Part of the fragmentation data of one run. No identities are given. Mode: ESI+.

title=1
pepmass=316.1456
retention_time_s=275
m/z	RA
149.061	46
180.102	100
196.064	10
214.078	11
219.153	11
240.057	18
258.069	11
264.168	30
303.170	46
316.149	13

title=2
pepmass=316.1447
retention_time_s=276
m/z	RA
124.071	17
149.060	26
166.088	14
180.102	100
222.046	11
240.055	52
242.070	11
258.066	12
303.171	29
304.173	12

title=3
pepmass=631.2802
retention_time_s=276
m/z	RA
222.046	18
303.172	18
329.112	14
347.133	47
359.130	14
365.136	49
377.142	14
401.145	15
588.279	19
631.278	100

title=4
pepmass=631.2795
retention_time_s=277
m/z	RA
218.053	16
222.044	22
300.149	20
303.171	21
347.130	38
365.137	75
366.145	19
524.217	21
587.300	25
631.283	100

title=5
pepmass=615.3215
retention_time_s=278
m/z	RA
190.086	20
202.084	44
217.195	17
301.161	16
313.151	39
325.156	27
395.236	18
413.234	15
511.215	14
615.315	100

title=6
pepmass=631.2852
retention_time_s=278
m/z	RA
299.138	15
301.141	15
347.124	30
365.140	43
435.267	15
485.802	16
509.202	17
528.984	18
629.260	15
631.287	100

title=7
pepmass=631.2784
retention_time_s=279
m/z	RA
254.069	17
301.160	16
327.112	14
341.118	19
347.127	39
348.130	12
365.137	51
400.126	13
508.210	15
631.286	100

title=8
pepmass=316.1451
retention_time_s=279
m/z	RA
124.077	12
149.061	14
180.105	100
181.105	10
204.036	8
222.044	8
240.052	13
242.072	8
303.171	49
316.143	17

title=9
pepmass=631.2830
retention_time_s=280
m/z	RA
180.104	14
240.054	12
254.072	12
303.170	20
347.129	39
348.129	12
365.141	52
366.142	12
508.211	14
631.280	100

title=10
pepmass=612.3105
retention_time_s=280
m/z	RA
180.103	67
181.104	12
202.085	60
303.173	45
313.153	100
314.162	12
325.155	45
347.133	13
365.140	23
468.262	13

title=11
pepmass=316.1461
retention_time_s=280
m/z	RA
124.077	12
149.058	16
180.103	100
181.105	21
222.044	16
240.054	25
258.064	18
303.173	64
304.172	10
316.146	16

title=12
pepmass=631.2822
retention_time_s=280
m/z	RA
180.103	10
222.044	9
240.057	12
303.178	9
347.132	46
348.131	12
365.141	39
401.140	14
508.223	11
631.283	100

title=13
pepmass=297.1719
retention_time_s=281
m/z	RA
124.074	19
125.085	18
126.091	36
131.075	12
154.076	32
164.076	9
166.088	100
180.103	58
235.128	14
271.145	13

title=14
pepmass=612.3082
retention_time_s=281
m/z	RA
146.062	14
180.103	40
202.085	49
303.172	32
313.155	100
314.161	10
325.152	53
347.132	11
365.140	32
490.230	10

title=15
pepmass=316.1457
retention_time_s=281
m/z	RA
120.079	9
124.077	11
149.060	21
180.102	100
181.110	11
204.035	7
222.049	17
240.052	33
303.172	55
304.175	12

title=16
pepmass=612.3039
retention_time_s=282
m/z	RA
146.057	14
180.102	23
202.085	59
303.172	31
313.153	100
314.149	12
325.155	46
413.238	23
511.204	26
529.214	14

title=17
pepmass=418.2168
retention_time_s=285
m/z	RA
130.066	60
166.093	12
193.036	10
289.155	46
301.154	29
347.821	11
353.971	10
381.328	11
399.338	12
418.215	100

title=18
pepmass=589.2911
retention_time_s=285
m/z	RA
124.076	14
164.071	9
180.104	52
299.140	12
303.171	59
333.185	10
343.167	100
344.172	23
465.221	15
587.283	13

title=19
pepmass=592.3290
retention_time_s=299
m/z	RA
180.100	15
303.170	17
343.166	100
344.170	35
464.218	13
465.231	9
466.230	11
589.301	15
590.308	13
592.326	17

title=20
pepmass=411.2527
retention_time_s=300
m/z	RA
111.068	8
119.089	8
135.082	11
137.131	9
220.097	10
271.229	13
313.205	10
340.224	9
388.838	8
411.255	100

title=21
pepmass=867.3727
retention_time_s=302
m/z	RA
129.111	3
437.193	7
438.197	3
452.449	3
453.097	3
453.169	100
454.173	43
455.171	16
456.181	4
602.032	3

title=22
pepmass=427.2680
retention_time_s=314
m/z	RA
121.027	11
138.961	10
162.918	15
173.143	12
285.246	100
286.250	14
339.200	14
365.200	14
382.253	11
408.252	12

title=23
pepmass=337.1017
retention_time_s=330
m/z	RA
81.073	97
181.125	80
197.958	94
238.976	91
246.971	77
252.047	74
261.991	91
287.132	100
294.134	86
335.222	83

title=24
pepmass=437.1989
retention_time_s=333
m/z	RA
155.010	4
198.056	6
243.241	4
268.261	13
299.225	4
299.260	100
300.260	16
379.225	7
422.264	7
437.197	18

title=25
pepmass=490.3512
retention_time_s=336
m/z	RA
144.101	9
180.101	9
232.974	8
384.132	9
417.300	9
418.145	9
419.178	19
442.197	13
486.012	8
490.350	100

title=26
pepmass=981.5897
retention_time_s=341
m/z	RA
180.098	10
548.237	9
548.340	47
549.341	20
566.349	40
568.403	9
591.354	13
691.434	100
692.434	35
693.428	21

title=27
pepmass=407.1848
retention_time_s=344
m/z	RA
166.088	10
235.860	10
289.215	9
291.168	10
313.170	8
342.238	10
343.135	10
362.053	9
405.229	14
407.184	100

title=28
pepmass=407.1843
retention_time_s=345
m/z	RA
83.025	10
107.052	9
136.921	9
222.947	11
245.044	10
320.070	12
331.211	10
385.959	10
392.324	12
407.184	100

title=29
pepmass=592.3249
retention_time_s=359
m/z	RA
180.104	39
299.139	24
301.156	100
302.158	22
303.170	40
304.175	8
343.166	26
466.234	11
589.305	7
592.319	15

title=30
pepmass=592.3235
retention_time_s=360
m/z	RA
180.104	39
299.142	23
301.158	100
302.159	15
303.174	41
304.174	7
343.169	24
344.171	10
466.237	16
592.326	12

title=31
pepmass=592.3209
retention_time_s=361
m/z	RA
180.103	32
299.142	22
301.155	100
302.159	31
303.172	36
343.168	19
344.172	10
466.236	19
589.300	8
592.319	15

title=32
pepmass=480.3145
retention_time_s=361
m/z	RA
81.073	9
121.104	11
142.031	7
165.093	7
308.281	10
339.292	100
340.294	23
343.228	7
477.292	8
480.313	32

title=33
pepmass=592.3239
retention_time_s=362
m/z	RA
124.077	6
180.103	30
273.158	5
299.140	16
301.157	100
302.160	10
303.171	32
343.169	19
466.236	9
592.323	11

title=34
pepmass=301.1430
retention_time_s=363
m/z	RA
151.119	8
195.018	8
221.991	9
228.130	7
242.287	9
243.150	8
262.115	9
278.170	11
299.317	10
301.146	100

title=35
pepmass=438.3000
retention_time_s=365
m/z	RA
88.900	10
166.086	11
176.991	9
266.285	52
284.296	46
364.258	12
366.196	11
421.300	9
436.290	14
438.303	100

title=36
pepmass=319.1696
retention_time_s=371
m/z	RA
194.063	8
235.154	10
249.110	7
250.984	8
278.140	7
278.805	6
283.260	7
285.145	6
294.682	6
319.168	100

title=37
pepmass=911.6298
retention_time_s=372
m/z	RA
184.075	10
185.992	10
198.961	9
301.160	11
353.971	11
559.216	9
563.033	9
613.020	12
642.814	12
911.631	100

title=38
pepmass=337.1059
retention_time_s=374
m/z	RA
207.056	10
210.090	11
260.124	9
264.933	11
301.156	13
302.989	9
303.108	8
306.245	8
306.675	10
337.107	100

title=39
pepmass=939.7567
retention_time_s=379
m/z	RA
321.213	9
339.223	41
340.227	7
345.241	9
357.233	44
358.236	9
375.244	20
639.489	100
640.493	39
641.495	10

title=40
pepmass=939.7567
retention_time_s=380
m/z	RA
321.212	7
339.222	37
340.226	7
345.238	7
357.233	44
358.234	7
375.244	18
639.489	100
640.493	40
641.495	9

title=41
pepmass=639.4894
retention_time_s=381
m/z	RA
321.208	13
339.223	87
340.227	19
343.221	4
357.234	72
358.234	15
375.243	31
376.250	9
393.257	6
639.488	100

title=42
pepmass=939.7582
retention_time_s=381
m/z	RA
321.216	9
339.223	31
340.228	8
345.246	6
357.234	56
358.240	14
375.245	23
639.491	100
640.489	42
641.499	8

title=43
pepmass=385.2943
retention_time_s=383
m/z	RA
97.069	4
144.120	4
154.935	4
285.176	6
330.284	5
339.220	8
353.028	4
370.124	4
383.259	7
385.295	100

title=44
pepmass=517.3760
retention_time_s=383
m/z	RA
81.031	5
144.031	6
175.147	6
275.105	6
356.184	7
414.378	8
451.726	6
459.263	9
515.362	6
517.376	100

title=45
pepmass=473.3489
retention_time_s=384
m/z	RA
85.028	12
87.044	11
105.070	21
201.006	12
309.245	13
357.231	12
427.189	11
470.314	18
471.325	15
473.349	100

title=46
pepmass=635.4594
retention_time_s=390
m/z	RA
321.242	16
337.109	20
337.205	16
338.218	7
355.220	100
356.221	19
373.229	75
374.231	23
375.232	6
635.458	91

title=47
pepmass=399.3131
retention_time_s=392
m/z	RA
133.100	7
182.092	7
258.084	7
267.018	8
286.148	9
297.745	8
355.225	9
358.239	8
387.019	8
399.310	100

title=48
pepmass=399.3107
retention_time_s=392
m/z	RA
95.050	9
168.985	8
245.000	11
298.955	12
333.659	8
336.862	8
337.114	11
360.023	12
388.895	8
399.316	100

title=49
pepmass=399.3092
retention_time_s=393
m/z	RA
81.071	74
85.017	66
133.062	74
159.968	63
202.165	66
238.120	100
274.150	92
331.368	71
339.222	66
383.219	79

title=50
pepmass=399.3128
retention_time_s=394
m/z	RA
143.015	7
159.009	11
198.151	8
271.088	6
285.226	7
297.843	6
331.238	10
343.651	6
381.321	6
399.312	100

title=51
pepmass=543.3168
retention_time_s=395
m/z	RA
287.321	9
313.282	13
454.015	8
470.538	9
497.315	22
505.677	10
509.271	9
536.159	8
541.029	8
543.322	100

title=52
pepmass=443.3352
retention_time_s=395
m/z	RA
130.051	10
165.096	8
317.751	7
337.066	6
377.131	8
380.248	9
398.282	7
401.221	10
416.168	7
443.337	100

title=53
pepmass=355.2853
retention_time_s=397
m/z	RA
184.077	11
265.033	6
278.973	11
287.090	6
313.214	6
317.198	6
319.274	8
331.305	15
336.109	8
355.284	100

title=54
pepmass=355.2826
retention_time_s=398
m/z	RA
84.080	7
108.002	9
117.073	8
157.103	8
184.080	8
282.251	8
307.902	10
330.920	9
331.307	10
355.286	100

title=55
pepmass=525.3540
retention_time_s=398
m/z	RA
106.049	15
117.090	27
173.020	14
260.052	15
341.310	62
342.307	16
407.318	15
422.276	15
508.304	15
525.346	100

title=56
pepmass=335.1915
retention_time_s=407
m/z	RA
81.069	32
154.941	38
167.040	35
169.023	36
187.012	36
223.002	36
290.287	33
315.241	35
332.187	45
333.147	100

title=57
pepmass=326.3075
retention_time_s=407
m/z	RA
135.120	9
154.130	9
155.091	9
183.918	11
265.265	7
307.277	9
309.275	10
309.312	13
319.192	8
326.309	100

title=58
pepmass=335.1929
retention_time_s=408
m/z	RA
190.897	63
198.102	61
270.985	47
277.076	55
287.961	65
309.902	47
314.118	69
331.212	49
333.147	61
333.317	100

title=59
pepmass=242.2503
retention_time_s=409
m/z	RA
85.101	3
188.980	3
194.999	2
195.127	4
204.987	3
221.109	3
242.251	100

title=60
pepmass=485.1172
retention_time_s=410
m/z	RA
88.042	10
157.024	14
299.257	21
313.284	16
341.292	14
369.240	10
435.778	10
439.788	11
482.323	11
485.110	100

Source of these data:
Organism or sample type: Homo sapiens
MS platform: impact
Sample: time: day 24; clinical group: healthy; method: C18 reverse phase, ESI positive, Maxis Impact HD; material: feces; extract: ethanol-water (9:1)
Dataset: Malawi Legume Study
Accession: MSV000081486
